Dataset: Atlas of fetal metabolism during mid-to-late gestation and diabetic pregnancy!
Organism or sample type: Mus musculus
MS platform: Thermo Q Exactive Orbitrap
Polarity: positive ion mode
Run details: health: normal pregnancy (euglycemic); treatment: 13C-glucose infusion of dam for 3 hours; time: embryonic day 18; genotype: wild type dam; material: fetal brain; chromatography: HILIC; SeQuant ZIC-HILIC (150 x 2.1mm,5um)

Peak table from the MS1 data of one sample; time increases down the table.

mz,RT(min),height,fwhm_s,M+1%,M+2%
146.0262,5.31,2.0e4,53,-,-
429.2427,5.31,2.0e4,35,-,-
122.0807,5.31,1.4e4,25,-,-
103.0865,5.31,1.4e4,25,-,-
100.0505,5.31,1.4e4,15,-,-
225.1219,5.31,1.2e4,25,-,-
222.0959,5.36,1.7e5,38,-,-
217.1534,5.36,1.3e5,22,11,-
188.1271,5.36,8.4e4,32,-,-
162.1116,5.36,6.0e4,34,-,-
197.0523,5.36,4.6e4,22,-,-
359.1823,5.36,4.3e4,22,-,-
245.0884,5.36,3.3e4,22,-,-
260.0684,5.36,2.6e4,25,-,-
244.1351,5.36,2.2e4,25,-,-
448.0829,5.36,2.2e4,47,-,-
325.1583,5.36,2.2e4,22,-,-
266.1221,5.36,2.1e4,28,-,-
301.1485,5.36,1.9e4,22,-,-
347.1538,5.36,1.8e4,19,-,-
230.1123,5.36,1.7e4,28,-,-
104.0820,5.36,1.6e4,35,-,-
180.1009,5.36,1.5e4,38,-,-
224.1116,5.41,1.9e5,28,8,-
212.0832,5.41,1.5e5,57,-,-
212.0612,5.41,1.5e5,38,7,-
214.0977,5.41,1.4e5,63,-,-
318.1292,5.41,1.4e5,15,-,-
212.0855,5.41,1.4e5,41,-,-
204.0856,5.41,1.2e5,38,-,-
217.0669,5.41,1.0e5,25,-,-
158.0439,5.41,6.8e4,22,-,-
182.1013,5.41,4.7e4,19,-,-
292.1484,5.41,4.0e4,15,-,-
238.0731,5.41,3.6e4,19,-,-
212.0770,5.41,3.3e4,63,-,-
216.0967,5.41,2.8e4,25,-,-
312.1633,5.41,2.7e4,12,-,-
187.0567,5.41,2.5e4,19,-,-
348.0648,5.41,1.7e4,15,-,-
212.3413,5.41,1.7e4,35,-,-
211.8480,5.41,1.5e4,47,-,-
325.1414,5.41,1.4e4,35,-,-
113.0472,5.41,1.4e4,15,-,-
201.1109,5.41,1.4e4,25,-,-
113.0595,5.41,1.3e4,25,-,-
168.1221,5.41,1.3e4,32,-,-
118.0820,5.46,1.3e5,35,-,-
356.2156,5.46,1.0e5,25,18,-
118.0985,5.46,9.9e4,16,-,-
130.0794,5.46,9.3e4,26,-,-
330.1291,5.46,8.1e4,16,-,-
130.0996,5.46,7.5e4,22,-,-
334.1739,5.46,6.0e4,16,-,-
131.0828,5.46,5.2e4,9,-,-
177.0859,5.46,3.3e4,28,-,-
212.1356,5.46,3.3e4,50,-,-
152.0367,5.46,2.9e4,19,-,-
435.2057,5.46,2.7e4,22,-,-
184.0721,5.46,1.4e4,38,-,-
130.0459,5.52,1.1e5,9,-,-
154.9893,5.52,8.3e4,35,-,-
118.1024,5.52,7.0e4,12,-,-
378.1305,5.52,6.0e4,29,-,-
282.0469,5.52,5.3e4,28,-,-
155.0095,5.52,5.1e4,22,-,-
477.1595,5.52,4.9e4,41,-,-
130.1241,5.52,4.9e4,13,-,-
339.1742,5.52,4.0e4,25,-,-
398.1645,5.52,3.3e4,12,-,-
288.2011,5.52,2.9e4,32,-,-
186.0751,5.52,2.8e4,35,-,-
353.1894,5.52,2.8e4,25,-,-
172.0359,5.52,2.7e4,13,-,-
212.0507,5.52,2.6e4,47,-,-
500.2935,5.52,2.5e4,22,-,-
400.1123,5.52,1.6e4,13,-,-
260.1953,5.52,1.4e4,26,-,-
149.1165,5.52,1.3e4,32,-,-
131.0828,5.57,1.4e5,10,-,-
300.1898,5.57,1.3e5,23,14,-
319.1115,5.57,1.3e5,26,-,-
368.2156,5.57,1.2e5,23,23,-
194.1012,5.57,1.1e5,26,-,-
304.1483,5.57,6.7e4,26,-,-
351.1738,5.57,6.7e4,23,-,-
245.0753,5.57,5.9e4,26,-,-
130.0960,5.57,5.7e4,23,-,-
150.0756,5.57,4.4e4,57,-,-
436.1901,5.57,3.9e4,19,-,-
164.0730,5.57,3.2e4,29,-,-
170.0659,5.57,2.8e4,16,-,-
244.1093,5.57,2.4e4,22,-,-
341.0933,5.57,2.3e4,16,-,-
442.2519,5.57,2.0e4,13,-,-
284.0877,5.57,1.9e4,13,-,-
510.1410,5.57,1.7e4,16,-,-
357.1997,5.57,1.6e4,23,-,-
366.0746,5.57,1.4e4,19,-,-
259.1635,5.62,9.8e4,19,-,-
448.1899,5.62,8.5e4,19,-,-
478.1436,5.62,6.8e4,29,-,-
364.1687,5.62,6.0e4,16,-,-
118.0524,5.62,5.9e4,13,-,-
187.1066,5.62,5.4e4,23,-,-
413.1753,5.62,4.8e4,16,-,-
352.1686,5.62,3.2e4,16,-,-
323.1612,5.62,3.1e4,19,-,-
196.0957,5.62,2.9e4,29,-,-
112.0754,5.62,2.8e4,23,-,-
208.0625,5.62,2.5e4,23,-,-
162.0493,5.62,2.3e4,19,-,-
176.1272,5.62,2.1e4,54,-,-
212.0675,5.62,1.8e4,41,-,-
282.2198,5.62,1.3e4,28,-,-
162.0211,5.62,1.2e4,25,-,-
130.0681,5.68,1.6e5,29,14,-
130.0897,5.68,1.4e5,23,-,-
152.0672,5.68,1.3e5,26,-,-
281.1338,5.68,8.2e4,19,-,-
130.0920,5.68,8.1e4,29,-,-
410.2234,5.68,6.6e4,19,-,-
244.1274,5.68,5.5e4,35,-,-
235.0910,5.68,5.5e4,26,-,-
130.0737,5.68,5.3e4,23,-,-
174.0492,5.68,5.2e4,26,-,-
171.0888,5.68,5.0e4,35,-,-
174.0378,5.68,4.1e4,26,-,-
281.1455,5.68,2.2e4,19,-,-
384.1769,5.68,1.8e4,13,-,-
120.0832,5.73,1.1e5,13,-,-
131.0829,5.73,1.0e5,13,-,-
359.1535,5.73,9.6e4,22,-,-
257.0725,5.73,8.0e4,29,-,-
381.1776,5.73,7.6e4,26,-,-
262.1376,5.73,6.2e4,13,-,-
130.0451,5.73,5.9e4,13,-,-
268.0604,5.73,3.5e4,32,-,-
273.0465,5.73,3.5e4,29,-,-
240.1075,5.73,2.5e4,26,-,-
167.0904,5.73,2.4e4,16,-,-
203.1014,5.79,4.9e4,51,-,-
267.1181,5.79,4.7e4,19,-,-
786.1590,5.79,4.3e4,23,-,-
212.0107,5.84,5.4e4,54,-,-
350.1532,5.84,4.5e4,19,-,-
90.0550,5.84,3.7e4,38,-,-
267.1296,5.84,3.3e4,19,-,-
446.0671,5.84,2.9e4,16,-,-
170.0952,5.89,1.6e5,84,15,-
212.1774,5.89,6.4e4,35,-,-
212.0125,5.89,6.0e4,54,-,-
498.2774,5.89,5.7e4,35,-,-
211.1040,5.89,5.1e4,19,-,-
155.0418,5.89,4.4e4,22,-,-
71.0729,5.89,2.5e4,22,-,-
160.0959,5.94,1.4e5,42,-,-
286.1741,5.94,1.2e5,35,-,-
198.0878,5.94,1.2e5,22,-,-
157.0963,5.94,1.0e5,41,-,-
174.1478,5.94,9.6e4,22,-,-
212.1022,5.94,9.4e4,85,-,-
234.1424,5.94,7.7e4,22,-,-
254.1221,5.94,7.7e4,25,-,-
154.0256,5.94,6.7e4,29,-,-
212.1754,5.94,5.7e4,45,-,-
195.0868,5.94,4.8e4,219,-,-
212.1073,5.94,4.4e4,69,-,-
272.0778,5.94,4.1e4,25,-,-
337.1581,5.94,4.1e4,26,-,-
152.0700,5.94,3.3e4,29,-,-
224.0574,5.94,3.1e4,22,-,-
350.0992,5.99,1.9e5,22,19,19
147.0431,5.99,1.6e5,22,-,-
226.0436,5.99,1.5e5,22,-,-
354.1999,5.99,1.4e5,35,18,-
119.0485,5.99,1.3e5,22,-,-
219.1325,5.99,1.3e5,28,-,-
117.0866,5.99,1.3e5,25,-,-
123.0436,5.99,1.2e5,22,-,-
309.1457,5.99,1.0e5,28,-,-
393.1663,5.99,9.8e4,32,-,-
372.0809,5.99,8.1e4,16,-,-
212.0578,5.99,7.1e4,29,-,-
371.1103,5.99,6.5e4,22,-,-
253.1143,5.99,6.1e4,22,-,-
220.0357,5.99,5.8e4,19,-,-
212.1139,5.99,5.6e4,29,-,-
306.0787,5.99,4.8e4,16,-,-
212.0709,5.99,3.9e4,38,-,-
279.0994,5.99,3.8e4,22,-,-
227.1375,5.99,3.6e4,22,-,-
183.0771,5.99,3.6e4,28,-,-
217.1168,5.99,3.6e4,22,-,-
252.0469,5.99,2.9e4,32,-,-
379.1685,5.99,2.7e4,25,-,-
434.1740,5.99,2.4e4,22,-,-
188.0533,5.99,2.1e4,22,-,-
290.1578,5.99,2.0e4,22,-,-
204.0619,6.05,1.4e5,22,-,-
158.0915,6.05,1.1e5,25,-,-
297.1425,6.05,9.2e4,22,-,-
284.0969,6.05,7.0e4,28,-,-
160.0335,6.05,5.8e4,35,-,-
90.0914,6.05,5.0e4,32,-,-
330.1666,6.05,5.0e4,38,-,-
225.0857,6.05,4.1e4,28,-,-
116.0427,6.05,3.4e4,32,-,-
196.0793,6.05,2.9e4,145,-,-
116.0221,6.05,2.8e4,19,-,-
284.1691,6.05,1.9e4,26,-,-
188.0340,6.11,1.5e5,19,-,-
369.2105,6.11,8.0e4,25,-,-
190.1426,6.11,6.8e4,22,-,-
180.0678,6.11,4.7e4,28,-,-
116.0964,6.16,6.3e4,12,-,-
182.0544,6.16,4.9e4,28,-,-
364.1147,6.16,3.7e4,22,-,-
246.1322,6.16,3.3e4,50,-,-
162.0830,6.21,1.7e5,13,-,-
162.0977,6.21,1.7e5,22,-,-
213.0623,6.21,1.6e5,19,-,-
162.1683,6.21,1.4e5,19,-,-
160.1095,6.21,1.3e5,22,-,-
160.1249,6.21,1.2e5,13,-,-
160.0785,6.21,7.7e4,16,-,-
123.0399,6.21,7.2e4,138,-,-
188.1272,6.21,3.6e4,44,-,-
274.1856,6.21,3.4e4,29,-,-
160.1046,6.21,3.0e4,25,-,-
290.1689,6.21,2.6e4,19,-,-
175.0568,6.26,6.2e4,29,-,-
247.1274,6.26,5.6e4,25,-,-
102.0913,6.26,5.4e4,63,-,-
146.0972,6.26,5.2e4,25,-,-
246.1436,6.26,4.3e4,16,-,-
235.1163,6.26,3.7e4,135,-,-
270.1181,6.26,3.1e4,28,-,-
170.1166,6.26,2.9e4,53,-,-
407.1080,6.26,2.8e4,16,-,-
357.2104,6.26,2.5e4,38,-,-
160.1257,6.31,1.3e5,16,-,-
160.1393,6.31,1.2e5,19,-,-
162.2774,6.31,8.6e4,19,-,-
160.1269,6.31,8.4e4,13,-,-
161.1294,6.31,6.9e4,19,-,-
175.1326,6.31,6.4e4,19,-,-
176.1038,6.31,5.2e4,22,-,-
160.1421,6.31,4.9e4,16,-,-
112.0754,6.31,4.7e4,25,-,-
154.0435,6.31,4.3e4,167,-,-
276.1423,6.31,4.1e4,22,-,-
166.1065,6.31,3.9e4,56,-,-
136.0611,6.31,3.7e4,59,-,-
160.1199,6.31,3.5e4,19,-,-
408.1742,6.31,3.3e4,16,-,-
160.1595,6.31,2.9e4,16,-,-
419.1354,6.31,2.4e4,19,-,-
299.3036,6.31,2.4e4,29,-,-
160.1539,6.37,1.7e5,19,-,-
162.0942,6.37,1.4e5,16,-,-
162.1002,6.37,1.2e5,25,-,-
212.1265,6.37,1.2e5,13,-,-
183.0424,6.37,1.0e5,28,-,-
596.2130,6.37,9.9e4,19,24,-
162.2751,6.37,8.0e4,25,-,-
146.1365,6.37,6.3e4,19,-,-
230.0411,6.37,5.2e4,19,-,-
145.0965,6.37,4.8e4,25,-,-
291.0198,6.37,4.6e4,19,-,-
254.0678,6.37,4.4e4,25,-,-
213.0146,6.37,4.1e4,16,-,-
362.1186,6.37,3.8e4,13,-,-
172.0957,6.37,3.1e4,38,-,-
166.0966,6.37,2.8e4,57,-,-
104.0820,6.37,2.7e4,19,-,-
224.1268,6.37,2.6e4,47,-,-
104.0731,6.37,2.5e4,22,-,-
167.1533,6.37,2.4e4,13,-,-
269.0379,6.42,1.8e5,22,-,-
144.1011,6.42,1.2e5,22,-,-
398.1278,6.42,5.4e4,19,-,-
279.1168,6.42,5.1e4,22,-,-
160.0599,6.42,4.1e4,19,-,-
275.1333,6.42,4.0e4,22,-,-
129.0653,6.42,2.9e4,25,-,-
173.0801,6.42,2.4e4,38,-,-
236.1486,6.42,1.7e4,16,-,-
446.0676,6.42,1.6e4,19,-,-
262.1271,6.48,7.7e4,16,-,-
342.2001,6.48,6.5e4,25,-,-
156.1012,6.48,5.0e4,22,-,-
202.0701,6.48,5.0e4,22,-,-
158.0803,6.48,3.8e4,50,-,-
127.0495,6.48,3.6e4,22,-,-
150.0753,6.48,3.0e4,32,-,-
209.0716,6.48,2.9e4,16,-,-
106.0860,6.48,2.8e4,50,-,-
150.1117,6.48,2.1e4,16,-,-
218.1010,6.48,2.0e4,38,-,-
234.1071,6.48,1.6e4,16,-,-
180.0857,6.53,1.2e5,22,-,-
256.1640,6.53,1.0e5,53,-,-
198.0962,6.53,8.5e4,19,-,-
344.0873,6.53,6.2e4,32,-,-
168.0757,6.53,5.8e4,19,-,-
208.0441,6.53,3.9e4,32,-,-
292.0337,6.53,3.3e4,16,-,-
174.0387,6.53,3.2e4,25,-,-
206.0616,6.53,2.8e4,16,-,-
276.1537,6.53,2.5e4,19,-,-
244.1165,6.53,2.4e4,32,-,-
220.0802,6.53,2.3e4,13,-,-
190.0336,6.53,2.0e4,13,-,-
305.1258,6.53,1.9e4,22,-,-
214.0310,6.53,1.6e4,22,-,-
363.0638,6.53,1.5e4,13,-,-
225.0704,6.58,1.5e5,29,-,-
248.1113,6.58,8.2e4,19,-,-
210.0598,6.58,6.9e4,19,-,-
330.1275,6.58,5.9e4,19,-,-
192.0645,6.58,5.3e4,19,-,-
190.1177,6.58,4.5e4,25,-,-
212.1351,6.58,3.2e4,41,-,-
142.0856,6.58,2.8e4,41,-,-
236.1114,6.58,2.5e4,32,-,-
234.9810,6.58,2.3e4,25,-,-
219.0253,6.58,2.3e4,19,-,-
171.1368,6.58,2.0e4,41,-,-
272.1322,6.58,1.8e4,12,-,-
226.1064,6.58,1.5e4,25,-,-
216.0652,6.58,1.5e4,16,-,-
151.1109,6.58,1.5e4,25,-,-
440.2031,6.63,1.1e5,69,25,-
350.0994,6.63,6.6e4,22,-,-
332.0731,6.63,5.7e4,22,-,-
190.0812,6.63,4.8e4,22,-,-
277.0875,6.63,4.2e4,25,-,-
209.0758,6.63,3.5e4,38,-,-
158.1168,6.63,2.8e4,35,-,-
151.0958,6.63,2.2e4,38,-,-
371.0973,6.63,2.2e4,16,-,-
274.1744,6.63,2.0e4,32,-,-
223.0950,6.63,1.8e4,31,-,-
169.0432,6.63,1.7e4,12,-,-
198.1114,6.63,1.6e4,19,-,-
178.0345,6.63,1.5e4,25,-,-
107.0700,6.63,1.3e4,22,-,-
120.0591,6.68,1.1e5,22,-,-
120.0463,6.68,6.6e4,9,-,-
212.0520,6.68,6.5e4,16,-,-
212.1074,6.68,5.9e4,41,-,-
146.1643,6.68,4.9e4,72,-,-
219.0964,6.68,4.8e4,28,-,-
372.0814,6.68,4.5e4,19,-,-
200.1119,6.68,4.1e4,22,-,-
212.1383,6.68,3.1e4,22,-,-
345.1664,6.68,3.0e4,16,-,-
487.2100,6.68,3.0e4,16,-,-
208.0772,6.68,3.0e4,16,-,-
429.1565,6.68,2.8e4,16,-,-
416.1535,6.68,2.6e4,19,-,-
189.0293,6.68,2.5e4,22,-,-
349.1901,6.68,2.5e4,16,-,-
360.1376,6.68,2.5e4,25,-,-
215.1377,6.68,2.4e4,29,-,-
401.1740,6.68,2.3e4,22,-,-
186.1227,6.68,2.0e4,28,-,-
231.1226,6.68,2.0e4,28,-,-
176.1271,6.74,1.5e5,25,-,-
212.0855,6.74,1.5e5,34,-,-
164.0285,6.74,1.3e5,16,-,-
292.1009,6.74,1.2e5,22,-,-
204.0968,6.74,1.2e5,28,14,-
198.0419,6.74,9.3e4,19,-,-
211.0872,6.74,8.0e4,22,-,-
301.1409,6.74,7.1e4,25,-,-
411.1584,6.74,7.0e4,16,-,-
120.0548,6.74,6.1e4,22,-,-
543.1801,6.74,4.9e4,12,-,-
422.1031,6.74,4.6e4,19,-,-
221.0409,6.74,4.6e4,19,-,-
176.0906,6.74,4.6e4,82,-,-
155.0418,6.74,4.2e4,12,-,-
286.1047,6.74,4.1e4,16,-,-
382.1979,6.74,3.8e4,32,-,-
313.1216,6.74,3.7e4,22,-,-
252.1061,6.74,3.1e4,22,-,-
200.1019,6.74,2.7e4,19,-,-
327.1014,6.74,2.6e4,16,-,-
413.1737,6.74,2.3e4,12,-,-
191.0740,6.74,2.2e4,19,-,-
252.0469,6.74,2.2e4,12,-,-
193.1324,6.74,2.2e4,38,-,-
251.0529,6.74,1.9e4,12,-,-
192.0984,6.74,1.5e4,13,-,-
205.1172,6.79,1.9e5,19,-,-
314.0826,6.79,1.5e5,19,-,-
274.0903,6.79,1.5e5,22,12,-
358.1949,6.79,1.5e5,19,15,-
